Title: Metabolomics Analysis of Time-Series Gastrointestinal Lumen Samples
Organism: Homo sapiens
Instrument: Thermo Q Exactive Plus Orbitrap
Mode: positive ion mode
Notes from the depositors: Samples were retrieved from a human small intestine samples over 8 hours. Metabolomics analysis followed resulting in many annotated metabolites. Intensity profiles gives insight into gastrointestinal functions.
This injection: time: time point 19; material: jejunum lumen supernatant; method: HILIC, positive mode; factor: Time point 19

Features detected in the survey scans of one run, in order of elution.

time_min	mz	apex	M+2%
1.23	179.128	4.2e5	-
1.23	232.191	3.4e5	-
1.23	214.030	3.3e5	-
1.23	196.155	2.7e5	-
1.23	194.116	2.7e5	-
1.23	268.176	1.4e5	-
1.23	173.118	1.4e5	-
1.24	186.149	1.9e6	-
1.24	231.207	5.4e5	-
1.24	272.186	1.6e5	-
1.24	318.192	1.5e5	-
1.24	314.233	1.5e5	-
1.24	317.152	1.4e5	-
1.24	223.155	3.1e5	-
1.24	240.181	3.1e5	-
1.24	294.192	1.4e5	-
1.25	284.171	3.1e5	-
1.25	244.028	2.0e5	-
1.25	198.182	1.9e5	-
1.26	94.065	1.2e6	-
1.26	88.112	8.5e5	-
1.26	80.050	7.9e5	-
1.26	230.212	2.5e5	-
1.26	242.176	1.7e5	-
1.27	158.118	1.7e6	-
1.27	102.128	1.2e6	-
1.27	95.086	8.6e5	-
1.27	237.170	3.9e5	-
1.27	141.091	2.7e5	-
1.27	74.060	1.3e5	-
1.27	238.202	1.1e6	-
1.27	117.091	4.6e5	-
1.27	203.176	3.5e5	-
1.27	103.006	2.5e5	-
1.27	232.154	1.5e5	-
1.27	196.086	1.3e5	-
1.28	210.171	8.8e5	-
1.28	215.126	2.7e5	-
1.28	214.071	2.4e5	-
1.28	167.107	1.5e5	-
1.29	77.039	1.4e6	-
1.29	261.255	5.8e5	-
1.29	218.118	5.1e5	-
1.29	198.177	2.6e5	-
1.29	288.181	1.3e5	-
1.29	382.296	1.3e5	-
1.30	527.905	1.3e5	-
1.30	214.148	6.0e5	-
1.30	165.113	4.2e5	-
1.30	458.323	2.5e5	-
1.30	182.139	1.9e5	-
1.32	209.139	8.4e5	-
1.32	226.165	4.6e5	-
1.32	144.102	4.1e5	-
1.32	480.336	3.0e5	-
1.32	81.070	2.4e5	-
1.32	84.045	1.5e5	-
1.33	272.223	1.7e6	-
1.33	77.039	1.6e6	-
1.33	254.212	7.0e5	-
1.33	96.044	5.1e5	-
1.33	123.117	2.5e5	-
1.33	306.228	1.9e5	-
1.33	230.176	1.6e5	-
1.33	186.149	1.6e5	-
1.33	394.240	1.5e5	-
1.33	169.123	1.4e5	-
1.33	237.078	1.3e5	-
1.34	317.281	5.0e5	-
1.34	202.181	3.4e5	-
1.34	347.161	2.1e5	-
1.35	571.430	1.4e5	-
1.35	100.079	1.3e5	-
1.35	102.128	1.4e6	-
1.35	403.300	3.1e5	-
1.35	268.176	2.4e5	-
1.35	380.224	2.1e5	-
1.35	358.242	2.1e5	-
1.35	204.103	2.1e5	-
1.35	502.349	1.9e5	-
1.35	211.144	1.7e5	-
1.36	270.192	1.5e5	-
1.36	372.257	1.3e5	-
1.37	258.207	7.0e5	-
1.37	240.196	3.2e5	-
1.37	303.265	2.1e5	-
1.37	273.218	2.0e5	-
1.37	417.316	2.0e5	-
1.37	344.227	1.9e5	-
1.37	248.023	5.9e5	-
1.37	342.192	2.7e5	-
1.37	265.049	2.5e5	-
1.37	225.149	2.1e5	-
1.37	110.060	1.4e5	-
1.38	135.102	7.4e5	-
1.38	223.155	2.5e5	-
1.38	330.210	1.4e5	-
1.39	216.160	2.2e5	-
1.40	188.165	3.4e5	-
1.40	134.060	2.5e5	-
